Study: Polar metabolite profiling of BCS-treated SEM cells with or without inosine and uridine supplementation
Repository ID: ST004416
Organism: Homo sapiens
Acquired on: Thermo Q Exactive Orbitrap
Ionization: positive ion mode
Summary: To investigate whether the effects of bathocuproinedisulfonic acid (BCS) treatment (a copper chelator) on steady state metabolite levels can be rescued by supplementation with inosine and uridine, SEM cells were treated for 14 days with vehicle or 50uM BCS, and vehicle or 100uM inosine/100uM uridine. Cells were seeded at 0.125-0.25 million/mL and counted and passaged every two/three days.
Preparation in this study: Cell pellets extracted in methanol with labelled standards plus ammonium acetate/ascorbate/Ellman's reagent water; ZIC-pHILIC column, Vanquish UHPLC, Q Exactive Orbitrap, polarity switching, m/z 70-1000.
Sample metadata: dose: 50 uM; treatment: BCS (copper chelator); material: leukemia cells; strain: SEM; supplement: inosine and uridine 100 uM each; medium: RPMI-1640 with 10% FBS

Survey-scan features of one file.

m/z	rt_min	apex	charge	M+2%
208.154	2.77	2.3e5	-	-
124.063	2.77	1.9e5	-	-
355.063	2.79	8.2e5	-	-
228.048	2.79	2.4e5	-	-
244.154	2.79	1.8e5	-	-
174.112	2.81	3.0e5	-	-
422.977	2.81	2.3e5	-	-
125.000	2.81	2.0e5	-	-
196.097	2.81	1.6e5	-	-
422.337	2.81	1.5e5	-	-
206.066	2.83	8.0e5	-	-
203.175	2.83	4.4e5	-	-
294.054	2.83	4.2e5	-	-
358.207	2.83	2.6e5	-	-
299.087	2.83	2.2e5	-	-
171.113	2.85	6.8e5	-	-
126.055	2.85	2.6e5	-	-
234.133	2.85	2.4e5	-	-
178.159	2.85	1.8e5	-	-
395.399	2.85	1.8e5	-	-
798.597	2.85	1.8e5	-	-
795.570	2.85	1.7e5	-	-
87.735	2.85	1.6e5	-	-
325.102	2.87	3.9e5	-	-
731.605	2.87	2.1e5	-	-
87.399	2.89	5.2e5	-	-
128.107	2.89	3.7e5	-	-
603.393	2.89	2.6e5	-	-
453.932	2.89	2.2e5	-	-
736.575	2.89	2.0e5	-	-
359.371	2.89	1.7e5	-	-
478.953	2.91	7.4e5	-	-
89.071	2.91	2.8e5	-	-
127.050	2.91	2.4e5	-	-
204.123	2.91	2.1e5	-	-
676.440	2.91	1.9e5	-	-
755.994	2.91	1.7e5	-	-
681.481	2.91	1.6e5	-	-
156.102	2.92	5.3e5	-	-
874.927	2.92	5.0e5	-	-
124.039	2.92	2.8e5	-	-
104.070	2.92	2.6e5	-	-
147.092	2.92	2.3e5	-	-
512.343	2.92	2.1e5	-	-
815.695	2.92	1.9e5	-	-
742.535	2.92	1.6e5	-	-
159.113	2.92	1.5e5	-	-
209.102	2.94	5.3e5	-	-
461.358	2.94	4.9e5	-	-
200.055	2.94	3.3e5	-	-
279.058	2.94	3.3e5	-	-
232.118	2.94	2.0e5	-	-
689.453	2.94	1.5e5	-	-
708.543	2.94	1.3e5	-	-
875.916	2.96	4.4e5	1	-
482.905	2.96	4.4e5	-	-
667.010	2.96	3.7e5	-	-
490.329	2.96	2.0e5	-	-
698.455	2.96	2.0e5	-	-
776.554	2.96	1.8e5	-	-
394.352	2.96	1.8e5	-	-
479.945	2.98	6.9e5	1	-
721.505	2.98	2.7e5	-	-
139.075	2.98	2.5e5	-	-
722.508	2.98	2.0e5	-	-
121.039	2.98	2.0e5	-	-
213.098	2.98	1.9e5	-	-
730.573	2.98	1.8e5	-	-
808.519	2.98	1.8e5	-	-
801.618	2.98	1.5e5	-	-
846.903	3.00	6.5e5	1	32
313.102	3.00	6.2e5	-	-
482.404	3.00	1.9e5	-	-
119.090	3.00	1.8e5	-	-
689.557	3.00	1.4e5	-	-
188.092	3.02	2.3e5	-	-
918.596	3.02	2.0e5	-	-
217.070	3.02	1.9e5	-	-
778.008	3.02	1.8e5	-	-
148.097	3.02	1.5e5	-	-
446.010	3.04	8.7e5	-	-
487.005	3.04	3.5e5	-	-
377.165	3.04	2.7e5	-	-
868.508	3.04	1.9e5	-	-
446.028	3.04	1.8e5	-	-
283.078	3.04	1.5e5	-	-
422.337	3.04	1.5e5	-	-
370.279	3.04	1.2e5	-	-
449.968	3.06	8.1e5	-	-
240.086	3.06	3.4e5	-	-
739.450	3.06	2.0e5	-	-
311.073	3.06	2.0e5	-	-
315.087	3.06	1.8e5	-	-
826.497	3.06	1.8e5	-	-
565.362	3.06	1.4e5	-	-
111.493	3.08	2.5e5	-	-
446.231	3.10	3.7e5	-	-
842.952	3.10	3.1e5	-	-
513.319	3.10	2.1e5	-	-
258.074	3.10	1.8e5	-	-
